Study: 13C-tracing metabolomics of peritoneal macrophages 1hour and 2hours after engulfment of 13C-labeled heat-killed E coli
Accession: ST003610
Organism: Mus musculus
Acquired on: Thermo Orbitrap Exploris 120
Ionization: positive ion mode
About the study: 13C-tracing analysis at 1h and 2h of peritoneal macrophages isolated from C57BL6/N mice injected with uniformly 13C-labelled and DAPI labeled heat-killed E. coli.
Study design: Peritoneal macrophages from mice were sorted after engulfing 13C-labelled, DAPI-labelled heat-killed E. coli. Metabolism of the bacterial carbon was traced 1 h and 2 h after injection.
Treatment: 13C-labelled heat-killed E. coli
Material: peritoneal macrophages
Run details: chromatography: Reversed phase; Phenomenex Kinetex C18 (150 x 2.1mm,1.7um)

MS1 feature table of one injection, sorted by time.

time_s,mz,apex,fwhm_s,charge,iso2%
38,509.932,4.2e4,1,-,-
39,325.043,5.3e5,1,1,-
39,347.025,4.6e5,1,-,-
39,369.007,1.2e5,1,-,-
39,493.006,5.2e4,5,-,-
39,324.059,5.5e5,2,1,-
39,367.991,4.3e5,4,-,-
39,392.034,4.2e5,1,-,-
39,252.078,4.2e5,1,-,-
39,268.052,3.2e5,1,-,-
39,231.099,2.5e5,1,-,-
39,346.041,2.1e5,2,-,-
39,386.026,1.6e5,1,-,-
39,112.051,1.4e5,1,-,-
39,495.067,1.3e5,1,-,-
39,490.011,1.3e5,1,-,-
39,244.093,1.2e5,1,-,-
39,232.092,1.1e5,2,-,-
39,358.104,9.7e4,1,-,-
39,465.968,9.1e4,7,-,-
39,468.029,8.9e4,1,-,-
39,408.008,8.6e4,3,-,-
39,383.965,7.0e4,4,-,-
39,74.096,6.7e4,6,-,-
39,246.091,6.2e4,1,-,-
39,266.075,6.2e4,1,-,-
39,130.602,6.1e4,1,-,-
39,210.933,5.5e4,4,-,-
39,487.951,5.0e4,4,-,-
39,232.129,4.1e4,1,-,-
39,247.042,6.6e5,2,1,-
39,144.102,4.4e5,1,-,-
39,386.047,3.3e5,1,-,-
39,263.016,1.1e5,2,-,-
39,176.128,9.4e4,1,-,-
39,393.018,7.4e4,1,-,-
39,371.036,3.9e5,1,1,-
39,205.118,1.1e5,1,-,-
39,152.056,7.8e4,1,-,-
40,137.046,1.1e6,1,1,10
40,194.118,5.7e5,1,-,-
40,352.055,5.1e5,1,1,-
40,169.036,4.9e5,1,-,-
40,291.070,4.7e5,1,-,-
40,288.203,4.2e5,1,-,-
40,219.134,4.1e5,1,-,-
40,346.047,3.8e5,1,-,-
40,307.044,3.6e5,1,-,-
40,269.088,2.9e5,1,-,-
40,307.083,2.5e5,1,-,-
40,158.118,2.5e5,1,-,-
40,198.160,2.4e5,1,-,-
40,710.078,2.2e5,1,-,-
40,153.041,2.2e5,1,-,-
40,202.180,2.1e5,1,-,-
40,268.104,2.1e5,1,-,-
40,246.181,2.0e5,1,-,-
40,327.059,2.0e5,1,-,-
40,309.089,1.9e5,1,-,-
40,179.048,1.7e5,1,-,-
40,177.039,1.6e5,1,-,-
40,246.145,1.5e5,1,-,-
40,198.087,1.4e5,1,-,-
40,450.032,1.3e5,1,-,-
40,709.792,1.3e5,1,-,-
40,374.037,1.3e5,1,-,-
40,233.150,1.2e5,1,-,-
40,247.129,1.2e5,1,-,-
40,175.108,1.2e5,1,-,-
40,88.112,1.2e5,1,-,-
40,338.182,1.2e5,1,-,-
40,359.672,1.1e5,1,-,-
40,368.029,1.1e5,1,-,-
40,679.067,1.0e5,1,-,-
40,709.934,9.9e4,1,-,-
40,260.197,9.7e4,1,-,-
40,384.772,9.2e4,1,-,-
40,260.160,9.2e4,1,-,-
40,477.070,7.9e4,1,-,-
40,130.086,7.8e4,1,-,-
40,233.113,6.9e4,1,-,-
40,150.058,9.0e5,1,-,-
40,218.139,5.6e5,1,-,-
40,159.028,4.1e5,1,-,-
40,261.058,4.0e5,2,-,-
40,241.155,4.0e5,1,-,-
40,72.081,2.5e5,1,-,-
40,165.055,2.4e5,1,-,-
40,189.123,2.3e5,1,-,-
40,229.155,1.8e5,1,-,-
40,210.112,1.7e5,1,-,-
40,170.081,1.6e5,1,-,-
40,175.002,1.5e5,1,-,-
40,827.923,1.4e5,1,3,-
40,828.090,1.3e5,1,3,-
40,150.128,1.2e5,4,-,-
40,243.183,1.2e5,1,-,-
40,792.244,1.1e5,1,-,-
40,215.016,1.0e5,1,-,-
40,269.113,1.0e5,1,-,-
